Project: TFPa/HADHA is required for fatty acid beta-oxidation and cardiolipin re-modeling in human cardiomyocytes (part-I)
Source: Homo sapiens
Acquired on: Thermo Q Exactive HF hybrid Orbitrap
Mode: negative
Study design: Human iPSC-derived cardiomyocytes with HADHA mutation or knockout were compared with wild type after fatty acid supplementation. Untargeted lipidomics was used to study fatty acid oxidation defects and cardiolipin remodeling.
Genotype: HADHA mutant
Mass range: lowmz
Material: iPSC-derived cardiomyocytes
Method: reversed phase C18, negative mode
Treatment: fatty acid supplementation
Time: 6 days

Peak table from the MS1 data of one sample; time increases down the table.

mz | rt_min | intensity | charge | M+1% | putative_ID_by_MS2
491.3596 | 5.16 | 4.2e6 | - | - |
868.6087 | 5.16 | 2.2e6 | 1 | 56 | PC 38:4, C46H84NO8P [M+CH3COO]-
826.5983 | 5.18 | 3.8e6 | 1 | 46 | C46H85NO9P-
812.5829 | 5.18 | 1.0e6 | 1 | 50 | C44H82NO7P [M+HCOO]-
800.5825 | 5.18 | 9.6e5 | 1 | 51 | C42H80NO7P [M+CH3COO]-
915.5980 | 5.22 | 2.2e6 | 1 | 51 | PI 40:3, C49H89O13P [M-H]-
722.5140 | 5.23 | 6.8e7 | 1 | 45 | C41H74NO7P [M-H]-
852.6134 | 5.23 | 1.3e6 | 1 | 40 | C46H84NO7P [M+CH3COO]-
100.9323 | 5.24 | 1.8e6 | - | - |
775.5979 | 5.24 | 1.7e6 | 1 | 36 | SM 36:1;O2, C41H83N2O6P [M+HCOO]-
772.5522 | 5.24 | 1.1e6 | - | - |
789.6138 | 5.27 | 8.5e6 | 1 | 49 | C41H83N2O6P [M+CH3COO]-
750.5360 | 5.28 | 1.0e7 | - | - |
842.5899 | 5.28 | 4.8e6 | 1 | 46 |
748.5295 | 5.31 | 8.4e7 | 1 | 47 | C43H76NO7P [M-H]-
840.5770 | 5.31 | 1.5e7 | 1 | 51 | PS 40:3, C46H84NO10P [M-H]-
792.5773 | 5.31 | 2.0e7 | 1 | 48 |
778.5616 | 5.33 | 4.0e6 | 1 | 46 |
381.3738 | 5.34 | 1.2e6 | 1 | 30 |
473.4000 | 5.34 | 9.5e6 | 1 | 33 | C31H53O3-
519.4059 | 5.34 | 1.2e6 | 1 | 35 | C32H55O5-
774.5452 | 5.35 | 5.4e6 | 1 | 51 | C45H78NO7P [M-H]-
698.5138 | 5.36 | 7.2e6 | 1 | 46 | C39H74NO7P [M-H]-
581.5267 | 5.36 | 1.5e6 | 1 | 40 | C35H69N2O4-
818.5927 | 5.39 | 8.2e7 | 1 | 48 |
724.5296 | 5.39 | 1.4e7 | 1 | 45 | C41H76NO7P [M-H]-
804.5772 | 5.39 | 1.0e7 | 1 | 49 |
790.5402 | 5.39 | 5.9e6 | - | - |
751.5473 | 5.39 | 2.9e6 | 1 | 25 |
776.5538 | 5.39 | 9.7e5 | - | - |
740.5247 | 5.42 | 1.1e7 | 1 | 43 | PE 36:3, C41H76NO8P [M-H]-
791.5436 | 5.42 | 2.9e6 | - | - |
736.5297 | 5.42 | 5.3e6 | 1 | 50 |
690.5085 | 5.45 | 1.1e6 | 1 | 43 | PE 32:0, C37H74NO8P [M-H]-
868.6084 | 5.45 | 4.5e6 | 1 | 53 | PC 38:4, C46H84NO8P [M+CH3COO]-
792.5541 | 5.45 | 3.0e6 | 1 | 48 | PE 40:5, C45H80NO8P [M-H]-
854.5922 | 5.45 | 9.9e5 | 1 | 38 |
844.6084 | 5.47 | 1.9e7 | 1 | 51 | PC 36:2, C44H84NO8P [M+CH3COO]-
766.5402 | 5.47 | 1.4e7 | 1 | 46 |
830.5930 | 5.48 | 3.7e6 | 1 | 52 | PC 36:2, C44H84NO8P [M+HCOO]-
536.5045 | 5.48 | 1.8e6 | 1 | 37 |
596.5265 | 5.49 | 2.5e7 | 1 | 40 | Cer 34:1;O2, C34H67NO3 [M+CH3COO]-
582.5108 | 5.49 | 1.2e7 | 1 | 42 | C35H68NO5-
572.4818 | 5.49 | 2.9e6 | 1 | 35 |
599.5011 | 5.49 | 2.1e6 | 1 | 36 |
716.5246 | 5.53 | 1.3e7 | 1 | 43 | PE 34:1, C39H76NO8P [M-H]-
165.0399 | 5.55 | 1.8e6 | - | - |
736.5298 | 5.55 | 1.5e6 | 1 | 47 |
816.5775 | 5.55 | 1.3e6 | 1 | 52 | PS 38:1, C44H84NO10P [M-H]-
239.0594 | 5.55 | 1.3e6 | - | - |
313.0785 | 5.55 | 1.2e6 | 1 | 21 |
766.5403 | 5.58 | 4.1e7 | 1 | 48 |
622.5421 | 5.59 | 2.0e6 | 1 | 43 |
608.5266 | 5.59 | 1.1e6 | 1 | 44 | C37H70NO5-
742.5406 | 5.60 | 1.5e7 | 1 | 45 |
100.9323 | 5.60 | 1.2e6 | - | - |
792.5557 | 5.61 | 2.9e6 | 1 | 48 | PE 40:5, C45H80NO8P [M-H]-
776.5828 | 5.63 | 1.3e6 | 1 | 47 | PC O-32:1, C40H80NO7P [M+CH3COO]-
802.5980 | 5.66 | 2.2e6 | 1 | 54 |
750.5454 | 5.67 | 2.0e7 | 1 | 46 |
774.5453 | 5.67 | 2.0e6 | 1 | 48 |
158.9745 | 5.67 | 2.0e6 | - | - |
100.9323 | 5.67 | 1.4e6 | - | - |
724.5298 | 5.68 | 8.7e6 | 1 | 46 |
598.5173 | 5.68 | 4.5e6 | 1 | 40 |
581.5268 | 5.70 | 2.7e7 | 1 | 39 | C35H69N2O4-
535.5209 | 5.70 | 1.6e6 | 1 | 33 | C34H67N2O2-
595.5425 | 5.71 | 3.8e7 | 1 | 40 | C36H71N2O4-
778.5987 | 5.71 | 1.5e6 | 1 | 53 | C40H82NO7P [M+CH3COO]-
695.5042 | 5.71 | 1.3e6 | - | - |
395.3894 | 5.71 | 5.9e6 | 1 | 27 |
571.4979 | 5.71 | 2.4e6 | 1 | 37 |
776.5610 | 5.75 | 4.0e6 | 1 | 49 | C45H80NO7P [M-H]-
870.6244 | 5.75 | 2.6e6 | 1 | 56 | PC 38:3, C46H86NO8P [M+CH3COO]-
804.6137 | 5.77 | 4.1e6 | 1 | 52 |
790.5976 | 5.77 | 1.4e6 | 1 | 50 |
674.5136 | 5.78 | 3.5e6 | 1 | 45 | C37H74NO7P [M-H]-
588.4943 | 5.81 | 1.6e6 | - | - |
610.5420 | 5.83 | 2.7e7 | 1 | 42 | Cer 35:1;O2, C35H69NO3 [M+CH3COO]-
700.5296 | 5.83 | 2.6e7 | 1 | 44 | C39H75NO7P-
596.5266 | 5.83 | 2.4e7 | 1 | 38 | C36H70NO5-
613.5166 | 5.83 | 7.8e6 | 1 | 39 |
586.4978 | 5.83 | 5.1e6 | 1 | 42 |
550.5201 | 5.83 | 2.0e6 | 1 | 42 |
710.5042 | 5.83 | 1.3e6 | 1 | 54 |
158.9745 | 5.85 | 2.8e6 | 1 | 4 |
750.5453 | 5.85 | 5.8e7 | 1 | 49 | C43H78NO7P [M-H]-
768.5557 | 5.85 | 4.6e6 | 1 | 47 | PE 38:3, C43H80NO8P [M-H]-
100.9323 | 5.85 | 1.8e6 | - | - |
100.9323 | 5.88 | 1.7e6 | - | - |
726.5455 | 5.91 | 1.4e7 | 1 | 43 | C41H78NO7P [M-H]-
776.5611 | 5.91 | 7.6e6 | 1 | 51 | C45H80NO7P [M-H]-
817.6457 | 5.91 | 2.6e6 | 1 | 47 | C43H87N2O6P [M+CH3COO]-
870.6244 | 5.91 | 2.2e6 | 1 | 51 | PC 38:3, C46H86NO8P [M+CH3COO]-
595.5426 | 5.94 | 2.0e6 | 1 | 33 | C36H71N2O4-
609.5580 | 5.94 | 2.0e6 | 1 | 37 | C37H73N2O4-
794.5716 | 5.95 | 3.1e6 | 1 | 49 | PE 40:4, C45H82NO8P [M-H]-
820.6088 | 5.95 | 4.7e6 | 1 | 49 | PC 34:0, C42H84NO8P [M+CH3COO]-
806.5929 | 5.95 | 1.6e6 | 1 | 53 |
869.6765 | 5.99 | 1.1e6 | 1 | 55 | C49H94N2O8P-
846.6242 | 6.04 | 1.1e7 | 1 | 50 | PC 36:1, C44H86NO8P [M+CH3COO]-
768.5560 | 6.05 | 2.5e7 | 1 | 48 | PE 38:3, C43H80NO8P [M-H]-
609.5580 | 6.05 | 5.9e6 | 1 | 42 | C37H73N2O4-
832.6088 | 6.05 | 3.0e6 | 1 | 48 |
595.5426 | 6.05 | 2.8e6 | 1 | 40 | C36H71N2O4-
239.0594 | 6.06 | 1.8e6 | - | - |
165.0400 | 6.06 | 1.2e6 | - | - |
872.6400 | 6.09 | 1.0e6 | - | - | PC 38:2, C46H88NO8P [M+CH3COO]-
718.5403 | 6.10 | 9.0e6 | 1 | 42 | PE 34:0, C39H78NO8P [M-H]-
409.4052 | 6.10 | 1.5e6 | 1 | 31 |
675.5212 | 6.10 | 1.0e6 | 1 | 45 |
624.5577 | 6.15 | 2.0e7 | 1 | 43 | C36H71NO3 [M+CH3COO]-
610.5420 | 6.15 | 1.6e7 | 1 | 42 | C37H72NO5-
627.5324 | 6.15 | 5.0e6 | 1 | 42 |
600.5134 | 6.15 | 3.1e6 | 1 | 39 |
100.9323 | 6.15 | 1.6e6 | - | - |
564.5358 | 6.15 | 1.3e6 | 1 | 37 |
744.5561 | 6.16 | 2.2e7 | 1 | 45 |
752.5609 | 6.16 | 1.7e7 | 1 | 52 | C43H80NO7P [M-H]-
608.5632 | 6.19 | 1.2e6 | 1 | 40 |
594.5472 | 6.20 | 1.2e6 | 1 | 43 |
770.5714 | 6.21 | 2.2e6 | 1 | 56 | PE 38:2, C43H82NO8P [M-H]-
491.3596 | 6.22 | 2.6e6 | - | - |
651.5212 | 6.22 | 9.6e5 | 1 | 35 |
158.9745 | 6.27 | 3.1e6 | - | - |
100.9323 | 6.27 | 2.3e6 | - | - |
778.5766 | 6.30 | 8.1e6 | 1 | 51 | C45H82NO7P [M-H]-
752.5609 | 6.34 | 1.1e7 | 1 | 50 | C43H80NO7P [M-H]-
623.5736 | 6.38 | 5.9e7 | 1 | 43 | C38H75N2O4-
609.5579 | 6.38 | 5.7e7 | 1 | 42 | C37H73N2O4-
626.5482 | 6.38 | 1.5e7 | 1 | 43 |
599.5295 | 6.38 | 1.3e7 | 1 | 38 |
563.5521 | 6.38 | 4.6e6 | 1 | 38 | C36H71N2O2-
723.5359 | 6.38 | 4.1e6 | 1 | 55 |
127.0001 | 6.39 | 1.2e6 | - | - |
702.5452 | 6.43 | 4.3e6 | 1 | 39 | C39H78NO7P [M-H]-
100.9323 | 6.45 | 2.3e6 | - | - |
423.4210 | 6.47 | 4.8e6 | 1 | 33 |
728.5611 | 6.50 | 1.1e7 | 1 | 45 | C41H79NO7P-
449.3126 | 6.50 | 1.1e6 | 1 | 34 |
796.5874 | 6.51 | 7.5e6 | 1 | 50 | PE 40:3, C45H84NO8P [M-H]-
871.6924 | 6.56 | 1.0e7 | 1 | 56 | C49H96N2O8P-
857.6768 | 6.56 | 3.7e6 | 1 | 59 | C48H94N2O8P-
239.0594 | 6.57 | 1.5e6 | - | - |
845.6766 | 6.58 | 4.4e6 | 1 | 51 |
754.5767 | 6.58 | 2.7e6 | 1 | 42 | C43H82NO7P [M-H]-
831.6613 | 6.59 | 1.6e6 | 1 | 52 |
623.5738 | 6.61 | 1.5e6 | 1 | 42 | C38H75N2O4-
100.9323 | 6.63 | 1.8e6 | - | - |
529.4628 | 6.64 | 2.7e7 | 1 | 40 |
637.5895 | 6.64 | 1.5e6 | 1 | 40 | C39H77N2O4-
100.9324 | 6.68 | 2.3e6 | - | - |
627.5214 | 6.69 | 1.1e6 | 1 | 44 |
100.9324 | 6.73 | 3.1e6 | - | - |
640.5642 | 6.73 | 2.1e6 | 1 | 47 |
613.5451 | 6.73 | 1.5e6 | 1 | 35 |
637.5896 | 6.74 | 2.9e6 | 1 | 49 | C39H77N2O4-
623.5740 | 6.74 | 2.8e6 | 1 | 47 | C38H75N2O4-
127.0001 | 6.74 | 1.4e6 | - | - |
653.5371 | 6.76 | 5.5e6 | 1 | 47 |
639.5213 | 6.76 | 2.0e6 | 1 | 39 |
772.5875 | 6.76 | 1.7e6 | 1 | 40 | PE 38:1, C43H84NO8P [M-H]-
703.5529 | 6.77 | 4.6e6 | 1 | 48 |
689.5371 | 6.77 | 2.6e6 | 1 | 44 |
780.5927 | 6.81 | 1.1e7 | 1 | 47 | C45H84NO7P [M-H]-
679.5527 | 6.81 | 2.3e6 | 1 | 46 |
665.5372 | 6.81 | 1.4e6 | 1 | 45 |
638.5735 | 6.83 | 2.3e6 | 1 | 44 |
652.5894 | 6.84 | 2.6e6 | 1 | 42 |
100.9324 | 6.84 | 3.3e6 | - | - |
655.5644 | 6.85 | 2.6e6 | 1 | 43 |
628.5448 | 6.85 | 2.0e6 | 1 | 44 |
437.4365 | 6.85 | 1.5e6 | 1 | 32 |
100.9324 | 6.87 | 3.1e6 | - | - |
212.0652 | 6.90 | 9.7e5 | - | - |
707.5956 | 6.91 | 1.4e6 | 1 | 45 |
680.5778 | 6.91 | 1.4e6 | 1 | 68 |
704.6210 | 6.91 | 1.3e6 | 1 | 45 |
100.9324 | 6.97 | 3.3e6 | - | - |
367.2441 | 6.97 | 1.5e6 | - | - |
146.9649 | 7.00 | 1.6e6 | - | - |
146.9649 | 7.02 | 1.2e6 | - | - |
127.0001 | 7.05 | 1.5e6 | - | - |
752.5700 | 7.05 | 1.9e6 | 1 | 33 |
651.6052 | 7.08 | 2.7e7 | 1 | 44 | C40H79N2O4-
637.5895 | 7.08 | 2.4e7 | 1 | 43 | C39H77N2O4-
591.5838 | 7.08 | 3.0e6 | 1 | 45 | C38H75N2O2-
654.5799 | 7.08 | 1.2e7 | 1 | 41 |
627.5608 | 7.08 | 1.0e7 | 1 | 43 |
751.5672 | 7.08 | 3.3e6 | - | - |
756.5923 | 7.08 | 2.1e6 | 1 | 49 |
127.0001 | 7.10 | 1.5e6 | - | - |
100.9323 | 7.17 | 3.1e6 | - | - |
146.9649 | 7.17 | 1.1e6 | - | - |
100.9323 | 7.20 | 2.2e6 | - | - |
873.7081 | 7.23 | 4.4e6 | 1 | 53 |
451.4522 | 7.23 | 4.2e6 | 1 | 33 |
859.6923 | 7.23 | 2.2e6 | 1 | 52 |
705.5690 | 7.24 | 2.1e6 | 1 | 46 |
691.5530 | 7.24 | 1.2e6 | 1 | 45 |
127.0001 | 7.30 | 1.7e6 | - | - |
100.9323 | 7.30 | 3.1e6 | - | - |
127.0001 | 7.34 | 1.7e6 | - | - |
146.9649 | 7.34 | 1.4e6 | - | - |
100.9323 | 7.39 | 3.5e6 | - | - |
681.5683 | 7.41 | 1.5e6 | 1 | 35 |
806.5982 | 7.45 | 1.4e6 | 1 | 66 |
706.6366 | 7.46 | 1.2e7 | 1 | 51 |
692.6208 | 7.46 | 9.5e6 | 1 | 49 | C43H82NO5-
682.5924 | 7.46 | 7.7e6 | - | - |
709.6112 | 7.46 | 6.3e6 | 1 | 47 |
684.5919 | 7.46 | 3.1e6 | 1 | 42 |
646.6141 | 7.46 | 1.0e6 | 1 | 56 | C42H80NO3-
683.5954 | 7.49 | 5.2e6 | - | - |
680.6207 | 7.50 | 4.5e6 | 1 | 43 | C40H79NO3 [M+CH3COO]-
666.6051 | 7.50 | 3.4e6 | 1 | 40 | C41H80NO5-
656.5764 | 7.50 | 3.2e6 | - | - |
657.5798 | 7.52 | 1.2e6 | - | - |
658.5741 | 7.52 | 9.9e5 | 1 | 43 |
127.0001 | 7.54 | 2.0e6 | - | - |
127.0001 | 7.57 | 1.9e6 | - | - |
127.0001 | 7.62 | 1.9e6 | - | - |
146.9649 | 7.66 | 1.3e6 | - | - |
100.9324 | 7.68 | 3.9e6 | - | - |
367.2441 | 7.68 | 2.1e6 | 1 | 22 |
394.2631 | 7.68 | 1.0e6 | 1 | 17 |
115.9195 | 7.71 | 9.7e5 | - | - |
146.9649 | 7.80 | 1.4e6 | - | - |
146.9649 | 7.82 | 1.2e6 | - | - |
115.9195 | 7.91 | 9.4e5 | - | - |
146.9649 | 7.94 | 1.5e6 | - | - |
127.0001 | 7.96 | 2.3e6 | - | - |
479.4836 | 7.96 | 2.0e6 | 1 | 40 |
115.9195 | 7.99 | 1.0e6 | - | - |
134.8935 | 8.08 | 9.9e5 | - | - |
710.4721 | 8.10 | 1.7e6 | 2 | 81 |
684.6076 | 8.11 | 1.2e6 | 1 | 45 |
711.6271 | 8.12 | 1.0e6 | 1 | 48 |
708.6523 | 8.14 | 8.8e6 | 1 | 51 | Cer 42:1;O2, C42H83NO3 [M+CH3COO]-
694.6364 | 8.14 | 6.8e6 | 1 | 50 | C43H84NO5-
491.3597 | 8.14 | 3.0e6 | - | - |
723.4799 | 8.17 | 8.0e6 | 2 | 83 |
505.3755 | 8.17 | 4.9e6 | 1 | 33 |
463.3284 | 8.17 | 2.3e6 | 1 | 31 |
358.1513 | 8.17 | 1.5e6 | 1 | 17 |
692.6570 | 8.17 | 1.0e6 | 1 | 42 |
127.0001 | 8.22 | 2.0e6 | - | - |
492.3623 | 8.24 | 1.1e6 | - | - |
100.9324 | 8.25 | 2.7e6 | - | - |
736.4881 | 8.28 | 1.2e6 | 2 | 88 |
134.8935 | 8.28 | 1.0e6 | - | - |
158.9745 | 8.33 | 5.7e6 | - | - |
127.0001 | 8.33 | 2.5e6 | - | - |
100.9324 | 8.35 | 3.7e6 | - | - |
100.9324 | 8.39 | 3.5e6 | - | - |
127.0001 | 8.39 | 2.6e6 | 1 | 4 |
146.9649 | 8.39 | 1.1e6 | - | - |
141.0158 | 8.42 | 9.2e6 | - | - |
134.8935 | 8.45 | 9.4e5 | - | - |
100.9324 | 8.48 | 2.4e6 | - | - |
449.3127 | 8.49 | 1.6e6 | - | - |
724.4880 | 8.50 | 4.2e6 | 2 | 92 |
506.3778 | 8.51 | 1.6e6 | - | - |
344.1355 | 8.53 | 1.1e6 | 1 | 18 |
127.0001 | 8.64 | 2.7e6 | - | - |
127.0001 | 8.70 | 2.9e6 | - | - |
146.9649 | 8.70 | 1.2e6 | - | - |
115.9195 | 8.70 | 1.0e6 | - | - |
863.6939 | 8.80 | 1.6e6 | - | - |
864.6971 | 8.82 | 1.1e6 | - | - |
134.8935 | 8.84 | 9.5e5 | - | - |
725.4957 | 8.84 | 2.0e6 | 2 | 86 |
115.9195 | 8.94 | 9.4e5 | - | - |
127.0001 | 8.96 | 3.1e6 | - | - |
115.9195 | 8.98 | 1.2e6 | - | - |
158.9745 | 9.04 | 6.6e6 | - | - |
146.9649 | 9.04 | 1.4e6 | - | - |
115.9195 | 9.04 | 1.1e6 | - | - |
394.2631 | 9.06 | 9.6e5 | - | - |
112.9844 | 9.06 | 9.5e5 | - | - |
115.9195 | 9.11 | 9.4e5 | - | - |
158.9745 | 9.14 | 5.9e6 | - | - |
146.9649 | 9.20 | 1.3e6 | - | - |
115.9195 | 9.20 | 1.1e6 | - | - |
112.9844 | 9.21 | 9.9e5 | - | - |
146.9649 | 9.31 | 1.1e6 | - | - |
127.0001 | 9.39 | 3.6e6 | - | - |
115.9195 | 9.39 | 1.2e6 | - | - |
112.9844 | 9.39 | 1.0e6 | - | - |
100.9324 | 9.39 | 5.0e6 | - | - |
115.9195 | 9.42 | 1.2e6 | - | - |
141.0158 | 9.50 | 1.2e7 | - | - |
127.0001 | 9.50 | 3.8e6 | - | - |
146.9649 | 9.54 | 1.5e6 | - | - |
115.9195 | 9.54 | 1.3e6 | - | - |
112.9844 | 9.62 | 1.1e6 | - | - |
112.9844 | 9.65 | 1.1e6 | - | - |
112.9844 | 9.70 | 1.1e6 | - | - |
112.9844 | 9.72 | 1.2e6 | - | - |
127.0001 | 9.73 | 4.3e6 | - | - |
112.9845 | 9.76 | 1.1e6 | - | - |
112.9844 | 9.83 | 1.1e6 | - | - |
127.0001 | 9.88 | 3.9e6 | - | - |
115.9195 | 9.89 | 1.2e6 | - | - |
112.9844 | 9.98 | 1.2e6 | - | - |
100.9324 | 10.03 | 5.4e6 | - | - |
217.0025 | 10.03 | 2.6e6 | - | - |
115.9195 | 10.03 | 1.5e6 | - | - |
112.9844 | 10.18 | 1.2e6 | - | - |
127.0001 | 10.19 | 4.2e6 | - | - |
146.9649 | 10.19 | 1.7e6 | - | - |
100.9323 | 10.23 | 4.1e6 | - | - |
115.9195 | 10.24 | 9.6e5 | - | - |
127.0001 | 10.27 | 4.3e6 | - | - |
100.9323 | 10.28 | 4.1e6 | - | - |
212.0862 | 10.30 | 9.8e5 | 1 | 11 |
119.9458 | 10.32 | 1.0e6 | - | - |
100.9323 | 10.39 | 3.6e6 | - | - |
127.0001 | 10.41 | 4.0e6 | - | - |
115.9195 | 10.42 | 1.0e6 | - | - |
127.0001 | 10.44 | 4.6e6 | 1 | 5 |
112.9844 | 10.44 | 1.3e6 | - | - |
367.2441 | 10.46 | 3.4e6 | 1 | 23 |
100.9324 | 10.46 | 5.0e6 | - | - |
491.3597 | 10.46 | 3.1e6 | 1 | 30 |
449.3126 | 10.46 | 1.7e6 | - | - |
115.9195 | 10.49 | 1.1e6 | - | - |
112.9844 | 10.59 | 1.3e6 | - | - |
100.9323 | 10.60 | 4.9e6 | - | - |
115.9195 | 10.61 | 1.2e6 | - | - |
112.9844 | 10.64 | 1.3e6 | - | - |
146.9649 | 10.66 | 3.1e6 | - | - |
127.0001 | 10.67 | 5.1e6 | - | - |
505.3754 | 10.68 | 5.8e6 | 1 | 36 | C27H53O8-
112.9844 | 10.68 | 1.6e6 | - | - |
112.9844 | 10.70 | 1.9e6 | - | - |
127.0001 | 10.71 | 5.6e6 | - | - |
202.9868 | 10.71 | 1.6e6 | - | - |
464.3306 | 10.71 | 9.8e5 | - | - |
100.9323 | 10.72 | 2.7e6 | - | - |
100.9323 | 10.76 | 3.4e6 | - | - |
115.9195 | 10.80 | 1.2e6 | - | - |
127.0001 | 10.84 | 5.2e6 | - | - |
112.9844 | 10.84 | 1.4e6 | - | - |
127.0001 | 10.88 | 4.8e6 | - | - |
100.9323 | 10.94 | 5.4e6 | - | - |
115.9195 | 10.95 | 1.4e6 | - | - |
115.9194 | 10.98 | 1.4e6 | - | - |
127.0001 | 11.02 | 4.6e6 | - | - |
127.0000 | 11.05 | 4.9e6 | - | - |
146.9648 | 11.05 | 3.0e6 | - | - |
127.0000 | 11.10 | 4.9e6 | - | - |
115.9194 | 11.17 | 1.2e6 | - | - |
100.9323 | 11.18 | 5.0e6 | - | - |
127.0001 | 11.24 | 4.9e6 | - | - |
115.9195 | 11.26 | 1.4e6 | - | - |
127.0001 | 11.32 | 4.8e6 | - | - |
158.9745 | 11.40 | 1.1e7 | 1 | 3 |
100.9323 | 11.40 | 6.9e6 | - | - |
115.9195 | 11.40 | 1.9e6 | - | - |
159.9746 | 11.40 | 1.2e6 | - | - |
101.9325 | 11.40 | 9.8e5 | - | - |
127.0001 | 11.41 | 5.0e6 | - | - |
146.9649 | 11.44 | 2.5e6 | - | - |
127.0001 | 11.47 | 5.0e6 | - | - |
146.9649 | 11.51 | 1.7e6 | - | - |
115.9195 | 11.51 | 1.5e6 | - | - |
112.9843 | 11.53 | 1.5e6 | - | - |
463.3283 | 11.54 | 3.2e6 | - | - | C24H47O8-
377.2729 | 11.55 | 1.6e7 | 1 | 24 |
393.2848 | 11.55 | 1.0e6 | - | - |
127.0001 | 11.57 | 6.3e6 | - | - |
184.0428 | 11.60 | 2.8e6 | 1 | 7 |
358.1513 | 11.60 | 1.4e6 | 1 | 21 |
391.2886 | 11.60 | 3.6e7 | 1 | 25 |
127.0001 | 11.60 | 6.7e6 | - | - |
244.0645 | 11.60 | 5.4e6 | 1 | 9 |
230.0487 | 11.60 | 2.8e6 | 1 | 8 |
112.9844 | 11.63 | 2.0e6 | 1 | 2 |
491.3597 | 11.73 | 2.2e6 | - | - |
127.0001 | 11.73 | 4.8e6 | - | - |
115.9195 | 11.76 | 1.7e6 | - | - |
115.9195 | 11.83 | 1.8e6 | - | - |
159.9746 | 11.89 | 1.3e6 | - | - |
127.0001 | 11.93 | 3.6e6 | - | - |
100.9323 | 11.98 | 8.1e6 | - | - |
127.0001 | 12.01 | 3.0e6 | - | - |
101.9325 | 12.01 | 1.1e6 | - | - |
367.2441 | 12.09 | 3.5e6 | - | - |
369.2408 | 12.09 | 1.3e6 | - | - |
101.9325 | 12.10 | 1.1e6 | - | - |
115.9195 | 12.16 | 2.3e6 | - | - |
159.9746 | 12.18 | 1.7e6 | - | - |
115.9195 | 12.18 | 2.5e6 | - | - |
139.0059 | 12.18 | 2.2e6 | - | - |
146.9649 | 12.22 | 3.7e6 | - | - |
101.9325 | 12.23 | 1.3e6 | - | - |
139.0059 | 12.25 | 2.3e6 | - | - |
159.9746 | 12.25 | 1.5e6 | - | - |
159.9746 | 12.31 | 1.5e6 | 1 | 13 |
